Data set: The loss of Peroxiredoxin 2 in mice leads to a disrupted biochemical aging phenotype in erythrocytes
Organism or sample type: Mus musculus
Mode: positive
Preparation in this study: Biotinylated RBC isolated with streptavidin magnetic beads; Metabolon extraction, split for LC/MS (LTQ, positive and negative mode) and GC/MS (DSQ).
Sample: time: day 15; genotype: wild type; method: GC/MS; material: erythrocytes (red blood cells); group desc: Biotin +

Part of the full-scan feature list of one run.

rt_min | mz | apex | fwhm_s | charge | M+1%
13.63 | 93.1 | 7.2e4 | 3 | - | -
13.64 | 133.4 | 6.3e4 | 2 | - | -
13.65 | 206.6 | 1.9e5 | 2 | - | -
13.66 | 192.7 | 1.3e5 | 1 | - | -
13.66 | 146.3 | 8.2e4 | 2 | - | -
13.66 | 103.1 | 6.7e4 | 2 | - | -
13.66 | 282.0 | 1.1e5 | 4 | - | -
13.67 | 129.3 | 8.4e4 | 2 | - | -
13.67 | 132.8 | 9.4e4 | 3 | - | -
13.67 | 131.1 | 6.2e4 | 2 | - | -
13.68 | 221.1 | 6.8e4 | 2 | - | -
13.68 | 72.0 | 8.0e4 | 3 | - | -
13.68 | 267.1 | 7.2e4 | 2 | - | -
13.68 | 135.2 | 6.1e4 | 3 | - | -
13.69 | 77.1 | 7.8e4 | 2 | - | -
13.69 | 377.2 | 6.2e4 | 2 | - | -
13.70 | 283.1 | 8.0e4 | 3 | - | -
13.70 | 314.9 | 7.7e4 | 2 | - | -
13.70 | 355.1 | 7.7e4 | 2 | - | -
13.70 | 148.0 | 6.9e4 | 3 | - | -
13.70 | 151.3 | 6.0e4 | 2 | - | -
13.71 | 69.1 | 6.6e4 | 3 | - | -
13.71 | 149.0 | 6.9e4 | 3 | - | -
13.72 | 57.2 | 6.2e4 | 1 | - | -
13.74 | 341.2 | 1.3e5 | 2 | - | -
13.74 | 192.2 | 7.2e4 | 3 | - | -
13.74 | 355.2 | 7.1e4 | 3 | 1 | 31
13.74 | 132.1 | 6.7e4 | 2 | - | -
13.75 | 205.2 | 1.0e5 | 5 | - | -
13.76 | 325.1 | 9.2e4 | 2 | - | -
13.77 | 311.2 | 7.8e4 | 2 | - | -
13.77 | 266.8 | 6.6e4 | 2 | - | -
13.77 | 78.1 | 6.3e4 | 2 | - | -
13.77 | 177.2 | 7.0e4 | 1 | - | -
13.79 | 341.0 | 1.7e5 | 11 | - | -
13.79 | 133.1 | 1.3e5 | 6 | - | -
13.79 | 77.1 | 9.1e4 | 2 | - | -
13.79 | 69.2 | 6.5e4 | 3 | - | -
13.80 | 192.4 | 6.8e4 | 1 | - | -
13.81 | 206.5 | 2.2e5 | 5 | - | -
13.81 | 205.7 | 8.7e4 | 3 | - | -
13.81 | 146.4 | 7.8e4 | 4 | - | -
13.82 | 177.2 | 7.8e4 | 1 | - | -
13.82 | 67.0 | 6.1e4 | 3 | - | -
13.82 | 96.0 | 1.3e5 | 3 | - | -
13.82 | 148.1 | 6.9e4 | 3 | - | -
13.83 | 283.1 | 1.4e5 | 3 | - | -
13.83 | 324.7 | 6.1e4 | 2 | - | -
13.83 | 192.0 | 8.5e4 | 2 | - | -
13.83 | 117.1 | 7.4e4 | 3 | - | -
13.83 | 206.0 | 6.8e4 | 4 | - | -
13.84 | 193.1 | 1.1e5 | 5 | - | -
13.85 | 394.3 | 6.5e4 | 1 | - | -
13.85 | 72.3 | 1.5e5 | 2 | - | -
13.85 | 131.2 | 1.4e5 | 1 | - | -
13.85 | 55.1 | 1.1e5 | 2 | - | -
13.85 | 119.0 | 7.8e4 | 2 | - | -
13.85 | 69.1 | 7.3e4 | 1 | - | -
13.86 | 177.0 | 6.4e4 | 2 | - | -
13.87 | 129.1 | 7.8e4 | 1 | - | -
13.87 | 266.6 | 6.0e4 | 2 | - | -
13.87 | 429.0 | 7.4e4 | 2 | - | -
13.88 | 197.1 | 6.0e4 | 1 | - | -
13.88 | 131.1 | 8.0e4 | 3 | - | -
13.88 | 59.1 | 6.1e4 | 1 | - | -
13.89 | 145.6 | 6.7e4 | 2 | - | -
13.89 | 134.5 | 6.3e4 | 2 | - | -
13.89 | 300.2 | 6.0e4 | 2 | - | -
13.90 | 429.2 | 9.0e4 | 2 | - | -
13.91 | 221.1 | 1.5e5 | 2 | - | -
13.91 | 415.1 | 6.9e4 | 2 | 1 | 42
13.91 | 267.1 | 9.9e4 | 6 | - | -
13.91 | 149.1 | 7.5e4 | 3 | - | -
13.91 | 95.9 | 7.5e4 | 3 | - | -
13.92 | 298.6 | 1.0e5 | 1 | - | -
13.92 | 190.5 | 6.3e4 | 1 | - | -
13.93 | 429.2 | 9.0e4 | 1 | - | -
13.93 | 325.1 | 6.7e4 | 4 | - | -
13.94 | 205.1 | 8.1e4 | 3 | - | -
13.94 | 341.5 | 6.4e4 | 1 | - | -
13.95 | 205.5 | 9.0e4 | 4 | - | -
13.95 | 192.3 | 6.8e4 | 1 | - | -
13.95 | 415.2 | 6.2e4 | 1 | - | -
13.95 | 206.3 | 1.8e5 | 2 | - | -
13.95 | 343.3 | 6.0e4 | 1 | - | -
13.96 | 117.1 | 7.4e4 | 2 | - | -
13.98 | 327.3 | 7.9e4 | 3 | 1 | 13
13.99 | 146.7 | 2.0e5 | 2 | - | -
14.00 | 265.0 | 8.0e4 | 2 | - | -
14.02 | 132.5 | 1.3e5 | 2 | - | -
14.02 | 95.2 | 6.8e4 | 6 | - | -
14.02 | 343.0 | 7.3e4 | 3 | 1 | 36
14.02 | 217.2 | 6.5e4 | 1 | - | -
14.03 | 131.1 | 8.1e4 | 1 | - | -
14.03 | 93.0 | 7.1e4 | 4 | - | -
14.03 | 191.9 | 6.2e4 | 4 | - | -
14.04 | 59.2 | 6.2e4 | 2 | - | -
14.04 | 58.9 | 5.9e4 | 2 | - | -
14.05 | 205.1 | 7.3e4 | 3 | - | -
14.06 | 72.3 | 1.8e5 | 3 | - | -
14.06 | 133.0 | 1.6e5 | 5 | - | -
14.06 | 429.1 | 8.7e4 | 3 | - | -
14.07 | 325.1 | 6.5e4 | 6 | - | -
14.08 | 128.9 | 6.8e4 | 2 | - | -
14.08 | 177.0 | 8.9e4 | 4 | - | -
14.08 | 325.8 | 7.3e4 | 1 | - | -
14.08 | 78.1 | 7.2e4 | 1 | - | -
14.08 | 163.1 | 6.7e4 | 2 | - | -
14.08 | 56.9 | 5.9e4 | 3 | - | -
14.09 | 148.2 | 1.0e5 | 2 | - | -
14.10 | 96.0 | 2.0e5 | 1 | - | -
14.10 | 249.0 | 6.2e4 | 10 | - | -
14.10 | 340.6 | 1.0e5 | 3 | - | -
14.10 | 77.1 | 7.9e4 | 1 | - | -
14.12 | 135.1 | 6.2e4 | 8 | - | -
14.12 | 299.6 | 5.9e4 | 2 | - | -
14.12 | 72.5 | 2.2e5 | 2 | - | -
14.12 | 146.9 | 2.5e5 | 1 | - | -
14.13 | 145.1 | 6.6e4 | 1 | - | -
14.13 | 295.3 | 6.1e4 | 1 | - | -
14.13 | 149.1 | 8.5e4 | 4 | - | -
14.14 | 103.0 | 6.8e4 | 1 | - | -
14.14 | 326.3 | 6.4e4 | 2 | - | -
14.15 | 145.8 | 7.5e4 | 1 | - | -
14.15 | 72.2 | 1.3e5 | 3 | - | -
14.15 | 92.8 | 8.7e4 | 3 | - | -
14.16 | 343.1 | 8.2e4 | 1 | - | -
14.16 | 204.9 | 6.3e4 | 5 | - | -
14.16 | 179.1 | 6.3e4 | 2 | - | -
14.16 | 128.7 | 6.1e4 | 2 | - | -
14.17 | 280.7 | 1.7e5 | 2 | - | -
14.17 | 55.1 | 9.6e4 | 4 | - | -
14.17 | 116.9 | 7.9e4 | 3 | - | -
14.17 | 59.1 | 6.9e4 | 3 | - | -
14.17 | 129.2 | 7.3e4 | 2 | - | -
14.17 | 251.0 | 7.3e4 | 2 | - | -
14.17 | 429.5 | 7.1e4 | 1 | - | -
14.17 | 145.2 | 6.8e4 | 4 | - | -
14.17 | 95.3 | 9.2e4 | 3 | - | -
14.17 | 119.1 | 6.6e4 | 2 | - | -
14.18 | 71.2 | 7.3e4 | 3 | - | -
14.18 | 94.8 | 6.5e4 | 3 | - | -
14.19 | 192.3 | 1.1e5 | 1 | - | -
14.19 | 429.1 | 1.1e5 | 3 | 1 | 44
14.20 | 204.5 | 7.4e4 | 2 | - | -
14.21 | 205.3 | 1.0e5 | 2 | - | -
14.21 | 190.5 | 6.5e4 | 4 | - | -
14.22 | 210.0 | 6.7e4 | 2 | - | -
14.22 | 299.2 | 1.6e5 | 3 | 1 | 26
14.22 | 265.2 | 9.6e4 | 1 | - | -
14.22 | 97.0 | 6.3e4 | 2 | - | -
14.23 | 115.1 | 7.8e4 | 1 | - | -
14.23 | 326.1 | 6.0e4 | 3 | - | -
14.24 | 205.0 | 1.1e5 | 2 | - | -
14.24 | 328.0 | 6.0e4 | 1 | - | -
14.25 | 146.4 | 1.1e5 | 1 | - | -
14.25 | 77.0 | 9.9e4 | 2 | - | -
14.25 | 251.0 | 6.8e4 | 2 | - | -
14.25 | 221.2 | 1.3e5 | 2 | 1 | 17
14.25 | 249.1 | 6.3e4 | 3 | - | -
14.26 | 324.6 | 8.0e4 | 1 | - | -
14.26 | 204.4 | 6.3e4 | 1 | - | -
14.27 | 72.3 | 2.3e5 | 2 | - | -
14.27 | 133.0 | 1.6e5 | 11 | - | -
14.27 | 81.0 | 8.0e4 | 3 | - | -
14.27 | 326.2 | 7.4e4 | 2 | - | -
14.27 | 147.9 | 8.1e4 | 3 | - | -
14.28 | 204.9 | 8.2e4 | 2 | - | -
14.28 | 195.1 | 6.4e4 | 2 | - | -
14.28 | 96.3 | 1.1e5 | 2 | - | -
14.28 | 118.9 | 6.7e4 | 3 | - | -
14.30 | 267.1 | 1.3e5 | 7 | - | -
14.30 | 194.2 | 6.2e4 | 2 | - | -
14.31 | 251.2 | 6.0e4 | 2 | - | -
14.31 | 165.1 | 5.9e4 | 2 | - | -
14.31 | 55.2 | 1.0e5 | 1 | - | -
14.31 | 95.2 | 7.7e4 | 3 | - | -
14.31 | 222.2 | 6.1e4 | 3 | - | -
14.32 | 327.0 | 1.3e5 | 2 | - | -
14.32 | 340.3 | 8.5e4 | 6 | - | -
14.33 | 59.2 | 7.1e4 | 1 | - | -
14.33 | 129.0 | 6.5e4 | 5 | - | -
14.33 | 268.1 | 6.3e4 | 2 | - | -
14.33 | 357.1 | 7.5e4 | 1 | - | -
14.34 | 163.1 | 6.9e4 | 2 | - | -
14.34 | 190.4 | 1.1e5 | 5 | - | -
14.34 | 205.8 | 7.8e4 | 2 | - | -
14.34 | 129.3 | 6.5e4 | 2 | - | -
14.35 | 429.1 | 1.1e5 | 6 | - | -
14.35 | 430.3 | 5.9e4 | 2 | - | -
14.36 | 328.0 | 6.2e4 | 4 | - | -
14.37 | 93.1 | 7.8e4 | 6 | - | -
14.37 | 430.6 | 7.1e4 | 1 | - | -
14.37 | 114.9 | 5.9e4 | 1 | - | -
14.37 | 204.9 | 9.0e4 | 2 | - | -
14.37 | 415.2 | 8.6e4 | 2 | - | -
14.38 | 429.3 | 1.2e5 | 2 | - | -
14.38 | 72.4 | 2.1e5 | 2 | - | -
14.38 | 265.1 | 8.7e4 | 6 | - | -
14.38 | 75.9 | 6.1e4 | 2 | - | -
